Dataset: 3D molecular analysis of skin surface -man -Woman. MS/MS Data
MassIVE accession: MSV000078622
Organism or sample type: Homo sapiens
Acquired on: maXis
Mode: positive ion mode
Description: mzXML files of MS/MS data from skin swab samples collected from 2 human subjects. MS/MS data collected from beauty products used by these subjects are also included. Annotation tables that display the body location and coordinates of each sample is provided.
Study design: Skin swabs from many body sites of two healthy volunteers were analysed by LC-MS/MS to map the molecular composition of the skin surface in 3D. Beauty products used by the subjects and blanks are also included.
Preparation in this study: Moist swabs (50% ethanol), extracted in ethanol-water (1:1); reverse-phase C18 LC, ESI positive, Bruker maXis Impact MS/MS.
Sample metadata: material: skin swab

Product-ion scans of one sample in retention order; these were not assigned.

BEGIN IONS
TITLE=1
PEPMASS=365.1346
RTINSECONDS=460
101.138 65
148.158 60
211.097 72
226.949 121
282.930 71
285.023 40
317.186 18
324.168 56
325.298 90
345.211 52
349.310 51
363.148 42
363.213 103
363.238 87
363.287 100
365.134 999
END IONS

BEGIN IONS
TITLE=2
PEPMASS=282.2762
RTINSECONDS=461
76.892 460
107.089 404
125.138 527
131.106 550
134.928 404
139.112 325
149.129 393
155.146 505
167.184 415
187.167 393
201.167 202
212.209 606
242.146 516
243.228 426
247.248 999
250.162 628
251.174 471
256.106 67
263.901 494
265.244 314
265.267 359
280.142 202
END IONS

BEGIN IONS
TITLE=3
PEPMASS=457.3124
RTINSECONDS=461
105.044 54
113.093 387
184.889 414
244.932 333
262.919 333
299.187 342
336.229 333
346.211 243
386.332 270
412.858 333
414.259 108
415.244 306
434.218 351
457.316 999
END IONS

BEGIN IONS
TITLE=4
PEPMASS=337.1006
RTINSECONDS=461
212.203 137
268.959 184
279.150 77
282.284 147
309.842 150
334.207 140
334.272 147
335.128 90
335.299 87
337.104 999
END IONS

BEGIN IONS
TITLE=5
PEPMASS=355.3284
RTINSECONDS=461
136.837 540
158.962 494
175.035 423
184.057 517
216.914 470
226.956 352
245.235 305
287.208 482
308.757 247
314.293 329
331.297 999
332.303 470
337.215 352
353.081 517
353.163 282
353.211 435
353.278 599
355.323 940
END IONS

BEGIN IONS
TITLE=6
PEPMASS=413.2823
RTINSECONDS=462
160.018 142
282.117 189
288.911 180
301.211 85
305.266 76
329.237 208
344.953 166
371.159 109
371.181 208
372.151 114
373.166 208
387.362 76
392.787 199
394.121 166
397.205 142
397.305 223
411.289 213
413.278 999
END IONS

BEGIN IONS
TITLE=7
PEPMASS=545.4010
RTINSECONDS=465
88.975 188
203.063 295
219.755 194
226.971 221
263.135 201
277.132 221
301.207 221
339.155 121
480.479 349
511.499 382
542.348 101
545.403 999
END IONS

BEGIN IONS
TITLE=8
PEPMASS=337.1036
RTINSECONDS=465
157.975 95
200.950 88
224.925 14
252.987 63
259.237 16
269.946 93
285.729 86
334.225 56
335.226 90
337.105 999
END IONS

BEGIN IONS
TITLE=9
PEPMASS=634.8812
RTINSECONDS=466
226.949 999
228.958 229
264.907 347
267.021 212
306.906 271
362.906 245
362.932 279
367.180 271
429.300 245
430.903 271
431.902 279
482.449 195
498.115 271
498.888 432
598.894 398
599.420 330
604.411 110
631.163 237
631.413 356
END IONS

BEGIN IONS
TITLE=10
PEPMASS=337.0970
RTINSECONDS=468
134.016 847
158.962 999
191.026 782
254.246 847
272.890 804
297.990 608
317.211 543
335.179 934
335.216 782
END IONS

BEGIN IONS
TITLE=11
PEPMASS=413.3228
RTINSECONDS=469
119.025 228
119.084 184
141.846 116
171.978 150
173.118 247
301.140 136
302.975 131
335.095 155
345.293 189
355.700 175
357.143 194
371.153 107
407.220 68
411.105 199
413.322 999
END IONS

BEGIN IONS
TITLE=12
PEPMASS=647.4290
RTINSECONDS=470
119.077 266
124.856 222
339.977 311
348.987 104
365.123 229
369.296 192
425.281 237
444.959 178
450.767 81
560.171 207
601.425 303
647.430 999
END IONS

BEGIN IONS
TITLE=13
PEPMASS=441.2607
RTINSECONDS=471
146.077 53
149.995 19
181.841 49
226.944 35
287.268 65
300.948 64
327.700 30
328.226 84
329.244 40
336.349 39
372.151 38
374.242 56
407.260 45
437.517 33
438.529 22
439.150 48
439.258 20
439.705 36
441.258 999
END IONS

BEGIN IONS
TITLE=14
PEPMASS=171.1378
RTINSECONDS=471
115.074 305
171.140 999
END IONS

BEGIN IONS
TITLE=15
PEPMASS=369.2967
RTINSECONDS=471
216.211 145
255.730 153
265.059 123
285.023 174
290.279 98
305.064 157
324.032 77
337.343 68
353.350 145
369.295 999
END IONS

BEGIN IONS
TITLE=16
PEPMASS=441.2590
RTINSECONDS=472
297.165 157
299.913 106
304.897 111
327.174 51
371.966 247
374.928 149
385.175 119
385.456 179
438.766 47
439.154 170
441.257 999
END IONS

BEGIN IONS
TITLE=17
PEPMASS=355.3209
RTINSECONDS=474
97.094 226
153.063 52
175.072 261
184.949 348
216.929 183
219.080 295
219.746 278
220.124 356
237.229 469
277.735 226
285.067 243
288.934 269
313.207 252
313.297 321
314.159 556
314.299 235
331.303 999
332.307 756
346.089 278
353.289 886
355.322 913
END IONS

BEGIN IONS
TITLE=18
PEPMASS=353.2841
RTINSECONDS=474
203.143 477
256.211 133
284.929 283
295.289 389
296.274 424
313.243 292
313.287 734
315.300 256
331.305 999
349.307 310
350.904 124
END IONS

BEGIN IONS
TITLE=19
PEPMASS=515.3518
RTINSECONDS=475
187.088 140
220.221 62
226.953 103
242.927 128
261.968 128
280.042 169
305.172 134
310.901 115
313.052 75
320.865 165
337.102 56
363.224 62
365.782 75
380.968 119
390.262 62
405.759 109
424.940 153
441.389 109
447.886 119
449.207 184
453.772 75
460.172 162
465.086 187
477.195 81
510.572 153
512.332 125
512.729 109
513.622 137
515.356 999
END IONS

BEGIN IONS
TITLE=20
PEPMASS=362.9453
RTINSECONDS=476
158.965 660
226.950 999
227.959 714
249.146 500
294.933 714
297.001 607
323.788 642
360.328 660
361.364 714
END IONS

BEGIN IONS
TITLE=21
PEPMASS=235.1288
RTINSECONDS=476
187.881 306
193.122 351
197.025 387
233.087 459
235.131 999
END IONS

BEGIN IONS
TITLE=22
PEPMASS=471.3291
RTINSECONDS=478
265.965 474
269.985 247
270.970 484
280.818 525
304.957 278
305.370 124
327.798 649
331.984 463
332.953 330
336.923 474
364.873 309
385.175 268
392.219 402
395.098 268
399.028 175
419.220 350
424.670 206
424.772 484
427.850 175
456.345 319
462.283 299
463.268 227
466.340 82
468.225 391
469.325 278
469.807 309
471.322 999
END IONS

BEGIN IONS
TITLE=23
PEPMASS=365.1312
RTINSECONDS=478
108.004 228
155.965 198
158.969 507
210.083 184
226.950 999
229.925 242
241.289 176
274.857 213
318.702 286
322.179 154
360.442 228
362.250 345
363.236 316
END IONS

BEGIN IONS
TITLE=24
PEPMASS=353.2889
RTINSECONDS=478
121.893 356
132.092 593
204.029 644
216.928 966
227.271 525
241.933 796
295.271 728
302.979 982
313.285 474
323.269 677
331.299 949
332.319 677
333.218 999
333.291 542
335.121 593
END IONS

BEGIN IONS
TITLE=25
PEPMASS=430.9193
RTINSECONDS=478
156.127 48
158.962 346
186.014 338
226.955 999
227.911 185
251.830 330
286.049 346
292.961 218
300.255 290
313.376 169
315.081 48
318.702 362
347.275 419
362.921 258
372.224 330
379.323 153
428.233 330
428.305 298
429.305 258
429.334 370
430.923 459
END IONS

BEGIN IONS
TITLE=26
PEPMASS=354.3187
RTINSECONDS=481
113.076 127
148.083 224
178.989 261
226.950 320
257.228 186
287.195 179
295.275 276
313.070 224
313.116 291
313.288 395
314.311 306
329.822 320
331.305 999
332.303 470
337.237 224
352.169 201
352.240 291
352.292 365
354.318 701
END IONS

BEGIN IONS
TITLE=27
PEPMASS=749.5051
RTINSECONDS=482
90.978 175
184.892 181
279.123 210
314.882 210
325.977 35
386.195 199
423.329 152
424.665 35
465.214 175
478.827 164
509.286 152
613.334 210
624.395 158
747.316 152
747.435 129
747.555 181
749.496 999
END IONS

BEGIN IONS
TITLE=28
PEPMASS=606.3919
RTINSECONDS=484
201.868 203
210.135 222
218.109 150
252.877 188
268.897 121
316.216 179
325.273 212
354.249 179
359.837 135
365.139 140
366.140 265
374.420 203
399.175 145
428.843 150
435.376 116
437.172 63
468.949 150
495.352 58
496.681 48
518.677 97
564.641 164
564.816 174
569.865 241
571.386 193
603.379 183
603.434 478
604.427 473
604.480 174
606.395 999
END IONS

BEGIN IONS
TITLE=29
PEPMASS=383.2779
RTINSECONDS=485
188.086 999
233.926 731
269.864 388
297.846 805
303.298 611
313.201 388
328.148 328
333.229 581
358.069 89
359.328 581
371.437 164
381.302 507
END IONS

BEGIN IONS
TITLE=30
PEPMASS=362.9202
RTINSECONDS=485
128.918 269
153.827 282
164.077 365
169.044 262
200.883 269
217.169 179
225.875 351
226.950 999
227.193 269
242.928 207
294.933 152
333.200 338
350.733 413
361.155 241
END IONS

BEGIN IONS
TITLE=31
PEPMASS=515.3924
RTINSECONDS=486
182.091 195
202.004 273
250.150 231
304.148 158
327.902 205
328.840 231
342.006 158
362.724 252
362.929 152
365.128 79
369.346 32
369.798 268
382.840 273
430.915 326
446.880 252
454.787 100
492.340 174
498.244 158
512.612 221
513.374 163
513.608 279
515.395 999
END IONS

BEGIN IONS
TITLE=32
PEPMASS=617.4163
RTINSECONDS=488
226.944 191
228.010 91
257.228 158
259.946 210
267.942 120
268.969 167
273.789 186
322.851 100
344.872 201
349.195 115
355.813 153
365.165 239
407.313 153
416.872 148
430.919 172
454.137 153
461.291 129
495.773 139
519.058 163
531.102 205
539.812 196
548.275 201
557.734 234
584.367 282
604.519 96
610.799 167
613.487 96
614.351 205
617.422 999
END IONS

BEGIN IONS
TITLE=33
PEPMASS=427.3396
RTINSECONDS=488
127.146 182
145.885 239
146.070 226
161.021 170
226.954 459
267.919 226
294.940 239
311.309 276
356.917 258
362.929 232
369.361 270
384.313 258
385.180 289
385.230 220
408.157 258
421.914 119
425.088 214
425.228 264
425.286 521
425.815 157
427.340 999
END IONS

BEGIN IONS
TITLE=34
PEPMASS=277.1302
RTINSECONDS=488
134.997 393
140.154 868
225.080 557
236.209 999
238.205 671
END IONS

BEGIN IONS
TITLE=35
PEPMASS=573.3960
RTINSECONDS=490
226.947 112
227.944 203
229.009 160
231.128 130
248.923 169
294.936 143
299.200 164
300.990 177
336.930 182
337.102 156
348.265 164
362.932 143
365.137 186
377.209 125
400.799 134
430.922 104
437.175 156
437.205 277
443.889 156
462.184 160
470.812 164
475.141 199
503.160 121
507.146 112
507.209 125
525.311 91
528.367 143
529.003 182
535.358 216
540.361 298
565.393 190
570.335 182
570.710 255
571.524 99
571.676 203
573.401 999
END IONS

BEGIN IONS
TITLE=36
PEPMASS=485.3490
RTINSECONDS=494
167.988 297
207.122 129
383.147 219
388.107 329
482.279 193
483.363 213
485.347 999
END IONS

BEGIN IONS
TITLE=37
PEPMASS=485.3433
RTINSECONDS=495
79.071 188
144.990 130
173.124 94
177.899 101
269.871 138
295.087 156
323.231 127
336.927 152
339.097 109
362.376 112
363.308 119
365.326 76
443.252 130
453.294 123
460.950 138
473.889 40
479.429 94
485.340 999
END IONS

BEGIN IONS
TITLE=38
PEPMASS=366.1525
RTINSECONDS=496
94.886 999
131.827 907
156.134 851
243.108 981
305.287 999
320.859 685
324.330 518
325.062 666
333.193 666
337.410 204
363.305 574
364.269 796
END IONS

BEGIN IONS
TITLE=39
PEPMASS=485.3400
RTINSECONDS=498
137.065 666
137.898 487
361.815 640
364.010 410
371.153 845
431.815 743
433.766 666
441.125 922
442.163 845
442.841 871
454.370 999
END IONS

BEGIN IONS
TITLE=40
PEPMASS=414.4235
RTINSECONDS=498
101.016 209
366.414 999
371.158 465
371.215 418
393.750 116
397.427 430
411.387 581
END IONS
